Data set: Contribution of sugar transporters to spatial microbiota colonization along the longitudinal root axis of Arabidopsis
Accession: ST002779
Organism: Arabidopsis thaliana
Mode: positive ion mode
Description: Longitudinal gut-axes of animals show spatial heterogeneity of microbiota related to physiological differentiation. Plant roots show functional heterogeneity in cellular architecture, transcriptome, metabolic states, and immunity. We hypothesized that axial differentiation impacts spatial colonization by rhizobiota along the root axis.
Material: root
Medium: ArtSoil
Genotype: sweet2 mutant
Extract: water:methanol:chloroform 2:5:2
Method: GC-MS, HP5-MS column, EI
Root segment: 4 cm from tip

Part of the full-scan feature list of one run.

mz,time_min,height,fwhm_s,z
319.0,10.92,2.0e3,2,1
116.0,10.92,1.4e3,2,-
190.1,10.92,1.1e4,2,-
191.1,10.92,8.5e3,2,1
175.0,10.92,8.0e3,2,1
335.1,10.92,6.5e3,2,1
101.0,10.92,5.7e3,2,-
117.0,10.92,5.5e3,2,1
307.1,10.92,5.3e3,2,1
263.1,10.92,4.3e3,2,1
217.0,10.92,4.2e3,2,-
171.0,10.92,4.2e3,2,1
71.1,10.92,3.2e3,3,-
72.0,10.92,3.0e3,2,-
221.0,10.92,2.8e3,4,-
306.1,10.92,2.3e3,2,-
163.0,10.92,2.1e3,2,-
99.0,10.92,1.4e3,3,-
305.1,10.92,1.3e3,2,-
222.0,10.92,1.2e3,2,-
203.0,10.92,1.2e3,2,-
265.1,10.93,4.9e3,2,1
143.0,10.93,2.3e3,2,-
101.9,10.93,1.3e3,2,-
135.0,10.93,1.6e3,3,1
84.0,10.94,2.3e3,3,-
129.0,10.95,2.1e3,4,-
146.0,10.96,1.3e3,2,-
243.0,10.96,1.7e3,1,-
99.0,10.99,3.4e3,4,-
123.0,10.99,2.1e3,3,-
109.0,10.99,1.7e3,2,-
97.1,10.99,4.0e3,3,-
81.0,11.00,1.6e3,4,-
86.0,11.02,3.0e3,4,-
200.0,11.02,1.8e3,2,-
146.0,11.02,3.0e3,3,-
89.0,11.02,2.0e3,3,-
104.0,11.02,1.4e3,2,-
103.0,11.02,8.5e3,2,-
101.0,11.02,6.8e3,2,-
100.0,11.02,4.2e3,2,-
88.0,11.02,2.8e3,2,-
102.0,11.02,1.6e3,2,-
161.1,11.03,8.1e3,2,1
115.0,11.03,5.0e3,2,-
243.1,11.03,4.1e3,2,1
128.0,11.03,3.0e3,2,-
172.0,11.03,1.8e3,2,-
111.0,11.03,3.9e3,2,-
145.0,11.03,2.3e3,2,-
141.0,11.03,2.8e3,2,-
143.0,11.03,2.2e3,2,-
83.0,11.03,1.8e3,4,-
159.0,11.03,1.7e3,2,-
275.0,11.03,1.5e3,2,1
129.0,11.04,2.4e3,3,-
114.0,11.04,1.3e3,3,-
227.1,11.04,2.2e3,3,-
221.0,11.06,3.4e3,2,1
142.1,11.06,3.3e3,1,-
340.9,11.06,1.5e3,2,-
87.1,11.10,6.3e3,2,-
132.0,11.11,1.0e4,2,-
72.1,11.11,9.5e3,2,-
95.1,11.11,7.5e3,2,-
214.1,11.11,7.4e3,2,-
70.1,11.11,7.3e3,2,-
71.0,11.11,5.8e3,2,-
126.0,11.11,5.2e3,2,-
116.0,11.11,4.9e3,2,-
61.0,11.11,4.5e3,2,1
137.1,11.11,4.3e3,2,-
130.0,11.11,3.5e3,3,-
81.0,11.11,3.2e3,2,-
93.0,11.11,3.0e3,2,-
171.1,11.11,3.0e3,2,-
110.1,11.11,2.7e3,2,-
228.1,11.11,2.5e3,2,-
89.0,11.11,2.5e3,2,-
105.0,11.11,2.4e3,2,-
91.0,11.11,2.3e3,2,-
138.1,11.11,1.7e3,2,-
108.0,11.11,1.2e3,2,-
113.1,11.11,9.0e3,2,1
201.1,11.11,8.3e3,2,1
173.1,11.11,8.2e3,2,-
121.1,11.11,8.2e3,2,1
115.0,11.11,4.4e3,2,-
185.0,11.11,4.2e3,2,-
82.1,11.11,3.9e3,2,-
172.0,11.11,3.8e3,2,-
101.0,11.11,3.1e3,2,-
227.1,11.11,2.9e3,2,-
187.0,11.11,1.9e3,2,-
124.0,11.11,1.7e3,2,-
88.0,11.11,1.5e3,2,-
199.0,11.11,1.4e3,2,-
67.0,11.11,3.4e3,2,-
107.0,11.11,1.9e3,2,-
